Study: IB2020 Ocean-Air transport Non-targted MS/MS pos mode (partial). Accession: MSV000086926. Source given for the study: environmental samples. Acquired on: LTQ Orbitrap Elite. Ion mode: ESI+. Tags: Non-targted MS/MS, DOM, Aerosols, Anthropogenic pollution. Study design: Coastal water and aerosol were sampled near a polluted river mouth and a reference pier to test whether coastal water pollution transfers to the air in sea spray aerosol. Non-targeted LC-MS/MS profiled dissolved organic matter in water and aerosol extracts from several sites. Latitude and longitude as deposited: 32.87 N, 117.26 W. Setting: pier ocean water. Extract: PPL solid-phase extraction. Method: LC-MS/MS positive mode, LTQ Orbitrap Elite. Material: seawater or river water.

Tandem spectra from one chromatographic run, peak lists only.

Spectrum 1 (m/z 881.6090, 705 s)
{323.0851, 100};
{367.1109, 98};
{881.6021, 84};
{487.3580, 73};
{443.3321, 56};
{531.3839, 54};
{411.1369, 43};
{279.0592, 30};
{575.4102, 25};
{488.3621, 21};
{399.3060, 18};
{532.3880, 17};
{455.1624, 16};
{444.3359, 13};
{368.1148, 11};
{381.2953, 10};
{549.3126, 10};
{469.3465, 10};
{505.2884, 8};
{324.0875, 8};
{479.2734, 8};
{576.4124, 8};
{425.3223, 7};
{593.3394, 7};
{412.1421, 6};
{337.2699, 5};
{523.2971, 5};
{513.3714, 5};
{567.3210, 5};
{637.3654, 4};
{461.2613, 3};
{456.1670, 3};
{400.3105, 3};
{506.2923, 3};
{470.3506, 3};
{611.3484, 3}

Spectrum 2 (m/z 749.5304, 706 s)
{323.0851, 100};
{443.3322, 88};
{749.5259, 73};
{399.3061, 64};
{279.0591, 39};
{444.3358, 23};
{487.3585, 19};
{367.1108, 15};
{479.2716, 14};
{400.3094, 13};
{385.1759, 11};
{355.2800, 11};
{386.1794, 11};
{567.3228, 10};
{381.2957, 10};
{324.0883, 10};
{104.1064, 9};
{523.2983, 9};
{337.2699, 9};
{505.2885, 8};
{235.0334, 6};
{488.3610, 5};
{435.2466, 5};
{461.2611, 5};
{132.1015, 4};
{480.2742, 4};
{146.9813, 3};
{387.1787, 3};
{524.2999, 3};
{506.2910, 2};
{356.2847, 2};
{280.0618, 2}

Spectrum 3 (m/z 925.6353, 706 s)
{367.1107, 100};
{323.0849, 78};
{531.3839, 62};
{487.3579, 62};
{925.6279, 55};
{411.1367, 50};
{575.4097, 35};
{443.3320, 34};
{455.1624, 28};
{488.3617, 18};
{279.0590, 17};
{532.3862, 16};
{619.4344, 12};
{368.1140, 12};
{399.3062, 12};
{469.3470, 11};
{381.2953, 10};
{549.3135, 10};
{425.3215, 10};
{499.1886, 9};
{593.3384, 9};
{576.4113, 9};
{513.3736, 9};
{444.3354, 8};
{324.0886, 8};
{505.2874, 7};
{412.1393, 7};
{479.2712, 5};
{557.4000, 5};
{456.1661, 4};
{567.3267, 4};
{637.3684, 4};
{523.3000, 4};
{337.2696, 4};
{620.4415, 4};
{337.3083, 4}

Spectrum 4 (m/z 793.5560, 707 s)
{323.0850, 100};
{443.3320, 85};
{793.5515, 85};
{367.1109, 75};
{487.3582, 64};
{399.3059, 50};
{279.0589, 43};
{444.3354, 18};
{488.3614, 18};
{381.2948, 10};
{400.3092, 10};
{324.0886, 10};
{337.2695, 10};
{523.2984, 10};
{479.2739, 9};
{531.3844, 8};
{425.3214, 7};
{368.1141, 7};
{355.2787, 7};
{505.2863, 6};
{549.3123, 6};
{235.0329, 5};
{461.2628, 5};
{435.2466, 4};
{411.1378, 4};
{567.3264, 3};
{280.0623, 3};
{611.3487, 3};
{146.9811, 3};
{524.2977, 3};
{338.2736, 2};
{532.3846, 2};
{382.3015, 2};
{550.3137, 2}

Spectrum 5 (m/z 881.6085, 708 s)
{323.0851, 100};
{367.1111, 98};
{487.3581, 76};
{881.6027, 75};
{443.3322, 55};
{531.3842, 53};
{411.1373, 44};
{279.0592, 29};
{575.4102, 23};
{399.3057, 20};
{488.3612, 18};
{455.1633, 16};
{532.3873, 14};
{368.1143, 11};
{444.3362, 11};
{549.3121, 11};
{381.2955, 10};
{425.3213, 10};
{505.2893, 8};
{324.0889, 8};
{469.3494, 7};
{593.3415, 7};
{523.3005, 7};
{576.4144, 6};
{412.1403, 6};
{479.2715, 5};
{513.3733, 5};
{337.2699, 5};
{400.3120, 4};
{637.3667, 4};
{567.3253, 3};
{456.1655, 3};
{461.2601, 3};
{470.3508, 3};
{605.4229, 3};
{594.3367, 3}

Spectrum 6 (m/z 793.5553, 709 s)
{323.0851, 100};
{793.5522, 100};
{443.3322, 82};
{367.1110, 72};
{487.3583, 68};
{399.3062, 48};
{279.0591, 41};
{444.3359, 18};
{488.3609, 17};
{381.2955, 11};
{324.0885, 10};
{523.2980, 10};
{400.3087, 10};
{337.2697, 9};
{479.2731, 8};
{505.2859, 8};
{368.1151, 8};
{425.3221, 7};
{355.2800, 7};
{531.3831, 7};
{549.3139, 7};
{435.2451, 5};
{461.2590, 5};
{235.0329, 5};
{411.1367, 4};
{280.0628, 3};
{611.3531, 3};
{567.3196, 3};
{146.9808, 2};
{524.2964, 2};
{469.3445, 2};
{426.3238, 2};
{338.2722, 2}

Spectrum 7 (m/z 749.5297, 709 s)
{749.5264, 100};
{323.0851, 96};
{443.3321, 93};
{399.3062, 58};
{279.0592, 36};
{444.3356, 19};
{487.3583, 19};
{479.2714, 14};
{367.1112, 13};
{400.3091, 11};
{355.2802, 11};
{381.2958, 11};
{523.2977, 10};
{385.1775, 10};
{324.0888, 9};
{337.2701, 9};
{567.3232, 8};
{104.1051, 7};
{505.2885, 7};
{386.1799, 7};
{235.0335, 7};
{461.2633, 5};
{470.2816, 4};
{435.2469, 4};
{387.1731, 4};
{488.3620, 3};
{280.0622, 3};
{146.9796, 3};
{132.0999, 3};
{480.2744, 3};
{425.3223, 3};
{338.2705, 2};
{469.2763, 2};
{568.3280, 2};
{382.3004, 2};
{549.3111, 2}

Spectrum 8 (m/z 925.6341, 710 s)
{367.1113, 100};
{323.0853, 86};
{531.3845, 67};
{487.3586, 66};
{925.6291, 60};
{411.1373, 51};
{443.3325, 38};
{575.4105, 33};
{455.1630, 27};
{488.3615, 17};
{279.0591, 17};
{532.3862, 16};
{619.4374, 12};
{399.3062, 12};
{425.3220, 12};
{368.1127, 11};
{549.3132, 10};
{324.0886, 9};
{499.1906, 9};
{444.3365, 9};
{381.2970, 9};
{513.3742, 9};
{593.3409, 9};
{576.4167, 9};
{469.3473, 8};
{412.1429, 7};
{505.2885, 6};
{523.2980, 6};
{479.2679, 5};
{567.3208, 5};
{337.2729, 4};
{637.3655, 4};
{557.4012, 4};
{456.1652, 4};
{470.3519, 3};
{331.1719, 3}

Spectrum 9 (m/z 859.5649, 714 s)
{859.5607, 100};
{583.2431, 2};
{603.2145, 2};
{501.2563, 1};
{239.2633, 1};
{486.0334, 1};
{133.1641, 1};
{427.3709, 1};
{836.6410, 1};
{761.2021, 1};
{240.2564, 1};
{115.0135, 1};
{405.0266, 1};
{55.9293, 1};
{60.0249, 1};
{584.2521, 1};
{106.0449, 1};
{58.9494, 1};
{115.9556, 1}

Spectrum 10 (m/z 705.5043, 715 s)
{399.3068, 100};
{705.4966, 85};
{279.0596, 52};
{443.3330, 46};
{523.2989, 44};
{323.0855, 27};
{355.2804, 18};
{479.2726, 17};
{400.3097, 13};
{337.2706, 12};
{435.2453, 7};
{444.3358, 7};
{235.0324, 7};
{524.3024, 6};
{381.2970, 5};
{461.2619, 5};
{327.0759, 4};
{474.3766, 3};
{146.9812, 3};
{448.3029, 3};
{100.1115, 3};
{453.2166, 3};
{466.3126, 2};
{456.3676, 2};
{480.2743, 2};
{191.0070, 2};
{144.1012, 2};
{356.2854, 2}

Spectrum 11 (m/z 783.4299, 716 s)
{555.2185, 100};
{783.4257, 44};
{556.2214, 22};
{270.9848, 11};
{273.1790, 9};
{329.0265, 5};
{288.9958, 2}

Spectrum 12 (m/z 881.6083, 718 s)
{323.0853, 100};
{367.1113, 94};
{881.6035, 86};
{487.3583, 77};
{443.3323, 56};
{531.3843, 49};
{411.1373, 42};
{279.0591, 30};
{399.3064, 21};
{575.4106, 19};
{488.3618, 16};
{455.1633, 16};
{444.3362, 14};
{532.3875, 14};
{368.1151, 11};
{381.2966, 10};
{425.3229, 10};
{324.0888, 10};
{505.2880, 9};
{549.3137, 8};
{469.3479, 8};
{523.2966, 7};
{337.2704, 7};
{479.2709, 7};
{593.3410, 6};
{513.3755, 6};
{576.4140, 6};
{412.1413, 6};
{567.3238, 3};
{637.3635, 3};
{461.2611, 3};
{400.3111, 3};
{435.2470, 2};
{605.4161, 2};
{550.3126, 2};
{355.2813, 2}

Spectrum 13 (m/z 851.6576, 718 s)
{851.6538, 100};
{651.4707, 3};
{346.7934, 1};
{475.1490, 1};
{369.7559, 1};
{67.9520, 1};
{184.2006, 1};
{443.1467, 1};
{94.0597, 1};
{285.3502, 1};
{115.1438, 1};
{290.9240, 1};
{88.0189, 1};
{193.1650, 1};
{61.8929, 1};
{110.8602, 1};
{498.0982, 1};
{51.9509, 1};
{145.0486, 1}

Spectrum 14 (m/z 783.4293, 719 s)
{555.2182, 100};
{783.4255, 35};
{556.2214, 24};
{270.9847, 12};
{273.1788, 11};
{329.0264, 7};
{288.9954, 3}

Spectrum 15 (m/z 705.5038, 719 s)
{705.4980, 100};
{399.3063, 93};
{279.0594, 48};
{523.2984, 38};
{443.3322, 38};
{323.0852, 26};
{355.2801, 22};
{479.2729, 15};
{400.3093, 14};
{337.2701, 10};
{435.2460, 7};
{524.2989, 6};
{444.3377, 6};
{235.0333, 6};
{146.9810, 5};
{453.2151, 4};
{461.2619, 4};
{474.3768, 3};
{456.3666, 3};
{381.2959, 3};
{280.0636, 3};
{356.2850, 3};
{480.2752, 3};
{144.1012, 3};
{324.0888, 3};
{505.2862, 2};
{579.3558, 2};
{466.3156, 2};
{338.2737, 2}

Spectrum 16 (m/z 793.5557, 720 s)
{323.0851, 100};
{793.5520, 92};
{443.3321, 79};
{367.1111, 67};
{487.3582, 56};
{399.3060, 55};
{279.0592, 48};
{444.3344, 18};
{488.3611, 16};
{400.3096, 11};
{337.2697, 11};
{324.0888, 9};
{479.2721, 9};
{523.2973, 9};
{381.2951, 8};
{505.2872, 8};
{355.2804, 8};
{368.1148, 7};
{425.3210, 7};
{531.3847, 6};
{549.3130, 6};
{235.0331, 5};
{461.2625, 5};
{435.2462, 5};
{411.1365, 3};
{280.0634, 3};
{146.9809, 3};
{611.3475, 3};
{567.3195, 2};
{283.2618, 2};
{382.2980, 2};
{480.2722, 2};
{550.3120, 2}

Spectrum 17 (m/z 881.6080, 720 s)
{323.0855, 100};
{367.1117, 96};
{487.3589, 73};
{881.6042, 69};
{443.3327, 55};
{531.3849, 51};
{411.1375, 42};
{279.0594, 31};
{399.3064, 20};
{575.4106, 20};
{455.1636, 17};
{488.3621, 17};
{532.3876, 13};
{444.3353, 12};
{381.2966, 11};
{425.3220, 9};
{469.3480, 9};
{324.0886, 9};
{549.3135, 9};
{368.1156, 8};
{505.2887, 7};
{337.2707, 6};
{593.3376, 6};
{523.2985, 6};
{513.3743, 6};
{479.2722, 6};
{412.1407, 5};
{567.3248, 4};
{576.4125, 4};
{400.3083, 3};
{355.2816, 3};
{287.1459, 3};
{461.2620, 3};
{605.4218, 2};
{637.3643, 2};
{435.2451, 2}

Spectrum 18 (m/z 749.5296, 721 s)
{323.0851, 100};
{443.3322, 91};
{749.5257, 69};
{399.3062, 68};
{279.0591, 42};
{444.3360, 20};
{487.3579, 18};
{479.2726, 16};
{355.2806, 15};
{400.3097, 14};
{367.1113, 13};
{324.0885, 11};
{381.2965, 10};
{337.2703, 10};
{567.3229, 9};
{104.1063, 8};
{523.2968, 8};
{235.0330, 7};
{505.2859, 6};
{461.2624, 5};
{435.2458, 5};
{488.3619, 5};
{146.9808, 4};
{480.2748, 4};
{132.1012, 4};
{280.0625, 3};
{417.2354, 3};
{356.2834, 3};
{524.2977, 3};
{568.3252, 3};
{338.2719, 2};
{425.3219, 2}

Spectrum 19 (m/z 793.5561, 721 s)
{323.0854, 100};
{793.5531, 98};
{443.3326, 86};
{367.1116, 69};
{487.3586, 66};
{399.3065, 55};
{279.0594, 45};
{444.3365, 20};
{488.3624, 18};
{337.2700, 11};
{523.2980, 11};
{400.3101, 11};
{324.0891, 10};
{479.2734, 10};
{381.2964, 10};
{368.1154, 8};
{355.2805, 8};
{425.3212, 7};
{549.3144, 7};
{505.2866, 7};
{531.3835, 6};
{461.2641, 5};
{411.1365, 5};
{235.0328, 4};
{435.2461, 4};
{280.0633, 3};
{146.9811, 3};
{480.2758, 3};
{567.3232, 3};
{532.3842, 2};
{356.2847, 2};
{524.3000, 2};
{506.2899, 2};
{382.2997, 2};
{338.2737, 2}

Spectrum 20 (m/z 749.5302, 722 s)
{323.0852, 100};
{749.5245, 96};
{443.3323, 93};
{399.3063, 69};
{279.0592, 43};
{444.3356, 19};
{487.3582, 18};
{479.2724, 16};
{355.2804, 16};
{400.3102, 13};
{367.1109, 13};
{337.2696, 11};
{381.2959, 10};
{567.3235, 9};
{523.2971, 8};
{324.0882, 7};
{235.0335, 7};
{104.1064, 7};
{505.2899, 6};
{435.2455, 5};
{488.3636, 5};
{461.2612, 4};
{146.9815, 3};
{280.0619, 3};
{356.2836, 3};
{132.1006, 2};
{568.3275, 2};
{417.2361, 2};
{382.2997, 2};
{480.2750, 2}

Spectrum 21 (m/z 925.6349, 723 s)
{367.1113, 100};
{323.0852, 80};
{487.3584, 62};
{531.3841, 60};
{925.6302, 57};
{411.1375, 49};
{443.3322, 37};
{575.4100, 34};
{455.1633, 25};
{488.3622, 19};
{279.0591, 17};
{532.3884, 16};
{399.3061, 14};
{619.4360, 12};
{549.3137, 10};
{368.1159, 9};
{513.3735, 9};
{381.2958, 9};
{469.3485, 9};
{576.4138, 9};
{324.0877, 9};
{425.3237, 8};
{444.3363, 8};
{499.1885, 8};
{412.1387, 8};
{593.3381, 8};
{505.2886, 7};
{337.2713, 5};
{523.2994, 5};
{456.1651, 4};
{479.2742, 4};
{637.3654, 4};
{514.3799, 4};
{557.3998, 4};
{594.3440, 3};
{681.3898, 3}

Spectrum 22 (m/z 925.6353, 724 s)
{367.1114, 100};
{323.0855, 85};
{487.3585, 62};
{531.3848, 59};
{925.6299, 56};
{411.1371, 53};
{443.3322, 36};
{575.4102, 28};
{455.1637, 28};
{488.3625, 17};
{532.3871, 16};
{279.0594, 16};
{469.3479, 13};
{619.4374, 11};
{368.1150, 11};
{399.3058, 11};
{425.3230, 11};
{549.3137, 10};
{576.4124, 9};
{593.3417, 9};
{381.2956, 9};
{499.1902, 9};
{513.3726, 8};
{505.2884, 8};
{412.1407, 8};
{444.3352, 7};
{324.0890, 6};
{637.3646, 5};
{523.2991, 5};
{557.3984, 5};
{456.1671, 4};
{479.2732, 4};
{337.2704, 4};
{620.4388, 4};
{567.3214, 3};
{594.3416, 3}

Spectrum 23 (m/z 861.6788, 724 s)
{861.6769, 100};
{197.2277, 1};
{539.6596, 1};
{407.3817, 1};
{395.0015, 1}

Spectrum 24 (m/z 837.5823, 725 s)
{323.0854, 100};
{837.5725, 91};
{367.1115, 84};
{487.3587, 70};
{443.3325, 68};
{279.0593, 43};
{531.3843, 36};
{399.3067, 33};
{411.1375, 27};
{488.3622, 17};
{444.3368, 16};
{381.2960, 10};
{337.2697, 9};
{324.0885, 9};
{368.1141, 9};
{400.3100, 9};
{532.3879, 8};
{479.2724, 8};
{549.3129, 8};
{425.3224, 7};
{505.2882, 7};
{523.2999, 6};
{469.3477, 5};
{567.3226, 5};
{593.3382, 5};
{412.1413, 5};
{435.2466, 4};
{461.2619, 4};
{280.0616, 4};
{355.2806, 4};
{455.1669, 3};
{561.3940, 3};
{235.0334, 2};
{612.4598, 2};
{146.9809, 2};
{382.2998, 2}

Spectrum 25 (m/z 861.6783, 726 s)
{861.6760, 100};
{196.0200, 1}

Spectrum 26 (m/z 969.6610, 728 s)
{367.1115, 100};
{969.6553, 78};
{323.0855, 70};
{531.3845, 67};
{411.1375, 66};
{487.3590, 55};
{575.4103, 48};
{455.1645, 42};
{619.4352, 27};
{443.3324, 24};
{499.1909, 21};
{469.3481, 15};
{532.3865, 15};
{279.0597, 15};
{513.3748, 14};
{549.3147, 13};
{576.4130, 12};
{488.3627, 11};
{425.3217, 11};
{399.3045, 10};
{663.4590, 10};
{637.3642, 9};
{557.4019, 9};
{593.3397, 9};
{412.1425, 8};
{368.1121, 8};
{505.2875, 8};
{381.2982, 7};
{523.2928, 6};
{324.0869, 5};
{444.3336, 5};
{479.2688, 4};
{543.2095, 4};
{681.3803, 4};
{456.1625, 4};
{567.3206, 4}

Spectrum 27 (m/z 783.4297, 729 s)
{555.2184, 100};
{783.4258, 45};
{556.2217, 28};
{270.9847, 11};
{273.1790, 9};
{329.0262, 5};
{557.2194, 5};
{288.9955, 2}

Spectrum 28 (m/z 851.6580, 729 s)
{851.6534, 100};
{651.4691, 2};
{169.1970, 1};
{152.8461, 1};
{613.8298, 1};
{355.8157, 1};
{374.0908, 1};
{775.0917, 1};
{530.2446, 1};
{616.4063, 1};
{624.2771, 1};
{304.8935, 1};
{490.4133, 1};
{77.0295, 1};
{50.0501, 1}

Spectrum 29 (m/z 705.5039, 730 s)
{399.3063, 100};
{705.4984, 79};
{279.0592, 50};
{443.3323, 35};
{523.2985, 34};
{355.2802, 24};
{323.0852, 24};
{400.3097, 20};
{479.2726, 16};
{337.2700, 14};
{435.2458, 11};
{235.0338, 7};
{524.3013, 7};
{444.3361, 7};
{461.2631, 6};
{146.9810, 5};
{356.2838, 4};
{505.2864, 4};
{480.2741, 4};
{381.2964, 3};
{280.0629, 3};
{474.3729, 3};
{456.3703, 3};
{417.2387, 3};
{448.3054, 3};
{466.3156, 2};
{100.1112, 2};
{144.1009, 2};
{391.2209, 2};
{338.2744, 2};
{436.2487, 2};
{327.0779, 2};
{324.0897, 2}

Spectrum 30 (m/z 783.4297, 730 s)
{555.2187, 100};
{783.4262, 45};
{556.2219, 31};
{270.9849, 11};
{273.1791, 10};
{557.2198, 7};
{329.0265, 6};
{288.9956, 3}

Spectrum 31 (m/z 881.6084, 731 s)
{323.0851, 100};
{367.1111, 97};
{487.3583, 76};
{881.6031, 63};
{443.3323, 59};
{531.3841, 50};
{411.1374, 43};
{279.0593, 26};
{399.3060, 20};
{575.4104, 20};
{488.3617, 16};
{455.1633, 16};
{532.3874, 13};
{444.3365, 12};
{381.2954, 11};
{425.3215, 10};
{368.1150, 10};
{549.3130, 9};
{324.0879, 8};
{505.2880, 8};
{469.3482, 8};
{479.2726, 7};
{593.3400, 7};
{523.2975, 6};
{337.2702, 6};
{576.4124, 5};
{412.1422, 5};
{400.3095, 5};
{513.3716, 4};
{461.2632, 4};
{355.2797, 3};
{567.3229, 3};
{456.1650, 3};
{435.2473, 2};
{637.3659, 2};
{550.3146, 2}

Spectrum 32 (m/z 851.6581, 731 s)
{851.6541, 100};
{473.3416, 3};
{651.4731, 3};
{517.3672, 2};
{367.1128, 2};
{323.0860, 2};
{429.3164, 2};
{411.1359, 1};
{491.2698, 1};
{652.4689, 1};
{367.2782, 1};
{544.8356, 1};
{62.9508, 1};
{191.7881, 1};
{813.2355, 1};
{783.9417, 1};
{729.8242, 1};
{166.0428, 1};
{297.1492, 1};
{154.9621, 1};
{297.0849, 1};
{83.9789, 1}

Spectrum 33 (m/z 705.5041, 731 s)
{399.3062, 100};
{705.4975, 76};
{279.0591, 53};
{443.3322, 33};
{523.2982, 29};
{355.2800, 28};
{323.0851, 24};
{400.3102, 21};
{479.2715, 17};
{337.2698, 12};
{435.2455, 10};
{444.3358, 8};
{524.3021, 7};
{235.0331, 7};
{356.2837, 6};
{146.9809, 5};
{280.0638, 5};
{461.2599, 5};
{474.3760, 4};
{480.2744, 4};
{466.3115, 3};
{381.2945, 3};
{456.3635, 2};
{324.0886, 2};
{191.0071, 2};
{338.2729, 2};
{505.2846, 2};
{227.1988, 2}

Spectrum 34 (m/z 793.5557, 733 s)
{323.0852, 100};
{443.3323, 80};
{793.5526, 79};
{367.1111, 60};
{399.3063, 59};
{487.3585, 56};
{279.0592, 46};
{444.3358, 18};
{488.3618, 15};
{400.3094, 12};
{523.2977, 11};
{337.2699, 11};
{381.2961, 10};
{479.2720, 10};
{355.2801, 9};
{324.0890, 9};
{505.2867, 8};
{368.1143, 8};
{425.3219, 7};
{531.3852, 6};
{435.2472, 6};
{549.3139, 6};
{461.2620, 6};
{235.0331, 4};
{280.0624, 4};
{411.1361, 4};
{567.3270, 3};
{524.3046, 3};
{338.2735, 2};
{146.9812, 2};
{382.2990, 2};
{611.3523, 2}

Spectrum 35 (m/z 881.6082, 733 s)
{323.0855, 100};
{367.1116, 99};
{881.6046, 81};
{487.3587, 78};
{443.3328, 58};
{531.3847, 55};
{411.1375, 39};
{279.0595, 32};
{575.4108, 23};
{399.3063, 21};
{488.3623, 19};
{455.1633, 18};
{532.3888, 13};
{444.3358, 11};
{425.3225, 10};
{549.3155, 10};
{368.1151, 10};
{469.3468, 9};
{381.2957, 9};
{505.2881, 9};
{324.0893, 8};
{479.2734, 8};
{576.4144, 7};
{593.3389, 7};
{337.2713, 6};
{523.2989, 6};
{412.1408, 5};
{513.3754, 5};
{567.3291, 4};
{400.3091, 4};
{637.3723, 3};
{594.3430, 3};
{355.2799, 3};
{470.3494, 2};
{456.1691, 2};
{280.0636, 2}

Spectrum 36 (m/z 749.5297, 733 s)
{323.0855, 100};
{443.3326, 91};
{399.3065, 82};
{749.5269, 78};
{279.0594, 51};
{444.3358, 22};
{355.2806, 20};
{479.2729, 19};
{400.3101, 19};
{487.3586, 15};
{337.2701, 12};
{324.0887, 10};
{381.2958, 10};
{367.1114, 10};
{235.0332, 9};
{104.1064, 8};
{523.2990, 8};
{505.2892, 7};
{461.2614, 6};
{435.2472, 6};
{567.3247, 6};
{356.2836, 4};
{146.9812, 4};
{480.2758, 4};
{488.3606, 4};
{280.0630, 4};
{132.1014, 4};
{382.2992, 3};
{417.2353, 3};
{495.2936, 3};
{338.2750, 2};
{425.3227, 2};
{524.3017, 2}

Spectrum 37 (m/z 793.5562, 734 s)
{323.0850, 100};
{443.3322, 80};
{793.5524, 80};
{367.1109, 61};
{399.3061, 61};
{487.3582, 55};
{279.0591, 48};
{444.3356, 17};
{488.3618, 14};
{381.2957, 11};
{400.3091, 11};
{523.2980, 11};
{337.2694, 11};
{355.2804, 10};
{479.2719, 10};
{324.0882, 9};
{505.2875, 7};
{368.1142, 7};
{425.3227, 7};
{549.3132, 7};
{531.3851, 6};
{235.0329, 6};
{461.2614, 6};
{435.2469, 5};
{280.0631, 4};
{567.3221, 4};
{146.9812, 3};
{411.1365, 3};
{524.2983, 3};
{611.3516, 2};
{480.2811, 2};
{338.2747, 2};
{382.2998, 2}

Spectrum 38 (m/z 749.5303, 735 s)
{323.0854, 100};
{749.5248, 93};
{443.3326, 92};
{399.3065, 80};
{279.0593, 53};
{495.2907, 39};
{444.3360, 28};
{400.3100, 20};
{479.2724, 20};
{355.2805, 19};
{487.3584, 14};
{337.2698, 12};
{496.2940, 11};
{381.2959, 11};
{324.0893, 11};
{235.0332, 10};
{367.1113, 10};
{104.1064, 9};
{523.2984, 9};
{435.2464, 7};
{505.2879, 7};
{311.2566, 6};
{567.3231, 6};
{461.2630, 6};
{480.2757, 5};
{356.2846, 5};
{488.3589, 4};
{146.9812, 4};
{280.0633, 4};
{338.2731, 3};
{417.2381, 3};
{132.1015, 3};
{425.3221, 3};
{524.2986, 2};
{382.2972, 2};
{391.2192, 2}

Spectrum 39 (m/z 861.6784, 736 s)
{861.6773, 100};
{124.9993, 1};
{841.3122, 1};
{535.6816, 1};
{227.1990, 1};
{141.1490, 1};
{547.1793, 1};
{279.2531, 1};
{399.2716, 1};
{113.1387, 1};
{447.8783, 1};
{782.6337, 1};
{169.8702, 1};
{516.7762, 1};
{86.0862, 1};
{66.0478, 1}

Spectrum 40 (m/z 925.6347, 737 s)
{367.1106, 100};
{323.0847, 82};
{487.3573, 67};
{531.3832, 61};
{925.6273, 60};
{411.1363, 52};
{443.3315, 37};
{575.4086, 28};
{455.1624, 27};
{279.0587, 19};
{532.3870, 16};
{488.3615, 16};
{399.3054, 12};
{469.3474, 11};
{619.4350, 11};
{576.4129, 10};
{549.3105, 10};
{368.1143, 10};
{425.3213, 10};
{593.3392, 9};
{505.2882, 8};
{324.0880, 8};
{381.2956, 8};
{444.3363, 8};
{513.3722, 8};
{499.1896, 8};
{412.1398, 7};
{523.2977, 6};
{620.4402, 5};
{637.3633, 5};
{479.2686, 4};
{337.2713, 4};
{567.3231, 3};
{594.3389, 3};
{456.1664, 3};
{550.3155, 3}
